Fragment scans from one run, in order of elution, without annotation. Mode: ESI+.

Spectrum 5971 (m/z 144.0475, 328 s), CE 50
mzs: [58.0650,72.0806,84.0806,102.0548]
intensities: [100,8,85,13]

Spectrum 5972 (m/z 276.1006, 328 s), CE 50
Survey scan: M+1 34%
mzs: [58.0651,94.0468,141.0127,177.8921,200.0855]
intensities: [34,27,49,27,100]

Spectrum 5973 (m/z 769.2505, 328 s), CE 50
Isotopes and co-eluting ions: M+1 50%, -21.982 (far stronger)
mzs: [277.3343,391.8112,521.1376,594.1686,752.8802]
intensities: [48,44,100,59,44]

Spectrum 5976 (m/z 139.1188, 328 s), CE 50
mzs: [47.0531,74.0865,92.1101,139.1202]
intensities: [9,14,100,6]

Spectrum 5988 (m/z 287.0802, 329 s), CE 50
mzs: [97.0050,144.1019,177.0679,180.0806,216.8982,225.9903]
intensities: [9,100,13,7,5,4]

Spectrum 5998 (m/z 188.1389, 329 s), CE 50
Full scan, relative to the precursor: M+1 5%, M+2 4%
mzs: [44.2099,46.2662,48.3026,56.1225,57.6244,73.9725,137.0797,150.3204,165.3741]
intensities: [77,98,81,74,78,81,82,78,100]

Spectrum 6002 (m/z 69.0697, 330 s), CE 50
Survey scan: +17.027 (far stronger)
mzs: [41.0385]
intensities: [100]

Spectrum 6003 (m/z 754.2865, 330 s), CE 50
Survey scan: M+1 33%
mzs: [103.9279,497.1432,498.1498,557.1616,616.1735,644.2200]
intensities: [16,46,61,100,95,18]

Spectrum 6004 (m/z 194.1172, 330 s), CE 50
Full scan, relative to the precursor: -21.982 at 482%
mzs: [71.8832,107.0491,135.0446,194.1167]
intensities: [21,30,100,40]

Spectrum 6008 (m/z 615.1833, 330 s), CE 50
mzs: [249.9996,482.1368,495.1501,496.1489,497.1574,556.1688,586.9351,603.0422,615.1838]
intensities: [17,20,16,73,85,86,13,14,100]

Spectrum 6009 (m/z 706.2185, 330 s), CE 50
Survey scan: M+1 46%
mzs: [497.1461,498.1528,557.1625,616.1792,621.9249]
intensities: [71,99,99,100,69]

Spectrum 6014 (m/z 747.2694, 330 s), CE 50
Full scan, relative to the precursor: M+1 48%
mzs: [468.1042,469.1090,482.1153,483.1284,484.1360,497.1424,498.0566,498.1495,557.0518,557.1620,584.6151,616.1751,657.2003]
intensities: [5,2,3,14,2,41,3,57,2,86,2,100,3]

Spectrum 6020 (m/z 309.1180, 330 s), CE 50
mzs: [55.5057,58.7399,59.0490,65.1864,122.0710,188.0535,264.3447]
intensities: [22,19,29,20,100,21,20]

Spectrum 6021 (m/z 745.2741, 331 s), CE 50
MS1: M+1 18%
mzs: [152.9832,249.2263,363.2795,496.1546,555.1695,614.1808,735.6234]
intensities: [36,40,37,100,80,89,41]

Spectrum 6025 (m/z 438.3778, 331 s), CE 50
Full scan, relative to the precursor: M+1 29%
mzs: [89.0596,286.2775,286.8249,350.2993]
intensities: [100,96,90,99]

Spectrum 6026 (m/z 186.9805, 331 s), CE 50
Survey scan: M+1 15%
mzs: [60.3575,73.0074,118.9676,119.9755]
intensities: [89,83,89,100]

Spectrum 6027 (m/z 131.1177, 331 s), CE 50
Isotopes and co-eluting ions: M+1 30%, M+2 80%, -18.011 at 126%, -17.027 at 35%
mzs: [44.0494,69.0698,86.0963,88.0762,131.1177]
intensities: [8,16,100,5,18]

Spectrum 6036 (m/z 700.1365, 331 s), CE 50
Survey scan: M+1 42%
mzs: [163.2388,303.7421]
intensities: [100,90]

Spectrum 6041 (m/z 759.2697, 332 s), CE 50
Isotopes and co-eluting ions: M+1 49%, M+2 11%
mzs: [125.9331,313.7852,483.1241,485.3925,497.1410,498.1512,556.1510,557.1649,616.1761,617.1714]
intensities: [4,5,7,5,25,50,5,66,100,4]

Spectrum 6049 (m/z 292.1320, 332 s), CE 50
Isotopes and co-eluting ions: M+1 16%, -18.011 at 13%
mzs: [60.0808,61.2290,178.2874,224.0826,260.1048]
intensities: [100,29,29,28,41]

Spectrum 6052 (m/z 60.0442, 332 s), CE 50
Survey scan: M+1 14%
mzs: [42.0337,43.0178,60.0443]
intensities: [2,36,100]

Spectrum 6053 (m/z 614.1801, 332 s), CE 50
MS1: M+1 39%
mzs: [71.9628,480.1245,481.1343,494.1424,495.1465,496.1541,555.1675,555.2743,614.1802]
intensities: [5,8,16,5,45,72,79,5,100]

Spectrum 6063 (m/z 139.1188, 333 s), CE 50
mzs: [47.0532,74.0866,92.1102,139.1197]
intensities: [9,14,100,5]

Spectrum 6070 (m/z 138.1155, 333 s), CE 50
mzs: [73.0832,74.0867,91.1069,91.1133,92.1101]
intensities: [17,14,100,21,58]

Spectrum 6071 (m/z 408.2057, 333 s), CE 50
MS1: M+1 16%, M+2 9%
mzs: [67.9646,122.0715,144.1026,207.8951,307.9014,308.2319]
intensities: [23,100,77,29,22,22]

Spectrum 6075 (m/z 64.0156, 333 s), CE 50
mzs: [46.7398,49.1363]
intensities: [98,100]

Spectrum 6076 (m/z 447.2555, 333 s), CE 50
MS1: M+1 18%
mzs: [59.9456,194.0913,226.1125,291.2081,402.7285]
intensities: [78,66,100,77,90]

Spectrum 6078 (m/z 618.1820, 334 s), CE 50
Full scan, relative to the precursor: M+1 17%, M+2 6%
mzs: [144.1023,406.9210,494.4167,499.1520,500.1533,501.1410,560.1685,576.0795]
intensities: [15,20,17,35,50,100,82,17]

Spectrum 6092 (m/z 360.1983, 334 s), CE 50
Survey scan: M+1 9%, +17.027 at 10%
mzs: [58.0651,91.0543,96.1107,268.3024]
intensities: [72,100,48,61]

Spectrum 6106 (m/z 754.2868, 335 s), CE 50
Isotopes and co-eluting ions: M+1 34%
mzs: [157.1076,185.8286,300.9276,483.1246,497.1406,498.1485,557.1603,616.1725]
intensities: [15,16,16,22,44,60,85,100]

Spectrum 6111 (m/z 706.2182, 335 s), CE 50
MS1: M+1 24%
mzs: [160.1777,225.9627,287.1893,369.9965,429.3929,616.1705,691.5991]
intensities: [64,82,67,60,61,100,70]

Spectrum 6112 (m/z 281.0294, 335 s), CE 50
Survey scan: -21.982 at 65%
mzs: [59.8309,61.7681,72.1408,72.3537,80.2029,82.4598,92.1601,94.6360,127.3018,128.7552,142.9592,156.8504,252.3428]
intensities: [93,76,76,93,81,78,100,92,87,92,83,76,75]

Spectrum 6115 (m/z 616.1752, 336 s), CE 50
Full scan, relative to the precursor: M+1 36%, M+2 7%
mzs: [467.0957,468.1031,469.1100,470.1174,471.1275,481.1100,482.1183,483.1255,484.1325,496.1327,497.1415,498.1494,557.1625,616.1754]
intensities: [3,6,2,2,3,3,9,17,2,4,55,81,78,100]

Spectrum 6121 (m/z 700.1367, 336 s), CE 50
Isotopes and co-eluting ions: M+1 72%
mzs: [93.4922,130.5378,391.6292,506.6068,672.2862]
intensities: [74,83,100,72,75]

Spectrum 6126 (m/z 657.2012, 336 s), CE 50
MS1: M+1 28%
mzs: [70.1366,85.9653,92.7649,181.7264,487.5382]
intensities: [83,84,93,100,97]

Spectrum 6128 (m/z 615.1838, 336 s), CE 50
mzs: [66.9151,69.0765,189.9395,474.8504,482.1343,496.1490,497.1564,498.1501,556.1665,557.1599,615.1791]
intensities: [13,15,14,14,17,56,73,16,71,18,100]

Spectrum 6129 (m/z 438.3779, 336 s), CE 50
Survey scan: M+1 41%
mzs: [57.3440,66.0273,89.0598,96.5525,365.2613]
intensities: [76,67,100,74,86]

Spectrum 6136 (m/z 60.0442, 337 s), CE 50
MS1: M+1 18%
mzs: [42.0338,43.0177,60.0443]
intensities: [1,37,100]

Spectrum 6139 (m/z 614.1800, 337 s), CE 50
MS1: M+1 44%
mzs: [466.1137,480.1228,481.1338,495.1464,496.1540,544.1840,555.1665,555.2641,614.1799]
intensities: [6,9,14,44,78,6,80,8,100]

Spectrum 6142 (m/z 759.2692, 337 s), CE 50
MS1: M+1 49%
mzs: [272.9263,483.1308,497.1407,498.1511,557.1636,616.1756,616.3019]
intensities: [3,11,29,53,76,100,7]

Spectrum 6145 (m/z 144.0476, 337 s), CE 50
mzs: [58.0650,84.0806,98.0962,102.0549]
intensities: [100,74,7,12]

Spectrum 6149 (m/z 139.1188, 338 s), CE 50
mzs: [47.0531,74.0865,92.1101,139.1195]
intensities: [9,14,100,5]

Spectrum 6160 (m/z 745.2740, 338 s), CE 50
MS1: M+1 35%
mzs: [113.0805,136.9431,495.1464,555.1647,614.1843]
intensities: [29,35,35,82,100]

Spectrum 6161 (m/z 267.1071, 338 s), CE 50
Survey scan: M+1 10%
mzs: [57.3701,70.9271,88.5873,95.7531,136.0621,218.2558,259.5923]
intensities: [17,18,19,17,100,18,18]

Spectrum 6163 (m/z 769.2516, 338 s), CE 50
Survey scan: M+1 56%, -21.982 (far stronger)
mzs: [127.0225,418.0044,445.0275,499.2421,521.1393,594.1653]
intensities: [37,32,37,33,61,100]

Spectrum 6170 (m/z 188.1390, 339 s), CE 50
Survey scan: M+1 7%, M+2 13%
mzs: [65.2915,116.1889,128.6636]
intensities: [88,100,92]

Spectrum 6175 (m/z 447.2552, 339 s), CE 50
mzs: [145.1083,153.9889,226.1135,312.3518,321.0212,360.9359,379.4083,382.0135,411.6787]
intensities: [76,80,100,68,83,81,78,78,69]

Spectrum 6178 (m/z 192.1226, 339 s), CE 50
mzs: [53.8549,60.0809,73.9103,192.1236]
intensities: [29,44,29,100]

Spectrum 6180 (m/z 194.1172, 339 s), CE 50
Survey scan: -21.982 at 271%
mzs: [64.0304,74.0183,74.1091,124.1239,135.0441,180.0186,194.1176]
intensities: [23,23,21,21,100,21,49]

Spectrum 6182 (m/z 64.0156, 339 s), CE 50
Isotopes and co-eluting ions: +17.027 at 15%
mzs: [42.8298]
intensities: [100]

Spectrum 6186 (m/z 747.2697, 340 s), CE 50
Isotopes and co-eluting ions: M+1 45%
mzs: [231.2390,467.0961,468.0997,482.1207,483.1250,497.1404,498.1491,557.1626,616.1755]
intensities: [2,5,3,7,13,41,59,78,100]

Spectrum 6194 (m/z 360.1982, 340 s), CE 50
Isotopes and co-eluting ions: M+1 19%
mzs: [67.5498,73.2455,84.0445,91.0542,110.3202,224.6236,278.6487]
intensities: [46,57,96,100,47,49,43]

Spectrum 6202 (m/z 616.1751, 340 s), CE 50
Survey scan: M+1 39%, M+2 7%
mzs: [467.0947,468.1016,469.1109,471.1242,481.1090,482.1178,483.1259,496.1349,497.1416,498.1495,557.1627,616.1757]
intensities: [3,7,2,2,4,9,17,4,54,82,81,100]

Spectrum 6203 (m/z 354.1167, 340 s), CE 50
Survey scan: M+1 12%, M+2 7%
mzs: [94.2506,354.1188]
intensities: [29,100]

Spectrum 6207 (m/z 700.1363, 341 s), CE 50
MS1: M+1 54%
mzs: [75.1546,342.3732,343.4645,403.7842]
intensities: [75,79,100,95]

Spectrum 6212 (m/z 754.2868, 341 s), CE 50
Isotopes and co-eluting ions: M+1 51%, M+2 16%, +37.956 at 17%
mzs: [252.9175,497.1470,498.1492,557.1617,616.1760]
intensities: [26,34,62,79,100]

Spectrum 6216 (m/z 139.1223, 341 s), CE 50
mzs: [44.0486,47.0531,74.0866,92.1101,139.1217]
intensities: [3,10,15,100,5]

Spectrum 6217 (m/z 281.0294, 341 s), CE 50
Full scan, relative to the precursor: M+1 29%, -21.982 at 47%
mzs: [68.1109,94.1620,98.5747,101.8437,102.7390,186.2735,267.6735]
intensities: [72,74,100,79,86,75,73]

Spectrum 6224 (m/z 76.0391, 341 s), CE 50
mzs: [68.0050,76.0392]
intensities: [28,100]

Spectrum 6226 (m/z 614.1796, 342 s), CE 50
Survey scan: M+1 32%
mzs: [68.9357,119.8337,465.1068,481.1308,495.1502,496.1545,555.1649,614.1799]
intensities: [8,7,6,8,49,80,68,100]

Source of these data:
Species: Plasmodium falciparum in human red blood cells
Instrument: Thermo Orbitrap Exploris 240
Treatment: vehicle (DMSO)
Material: red blood cells
Health: infected
Time: 12 h
Strain: PfD7-GFP
Sample: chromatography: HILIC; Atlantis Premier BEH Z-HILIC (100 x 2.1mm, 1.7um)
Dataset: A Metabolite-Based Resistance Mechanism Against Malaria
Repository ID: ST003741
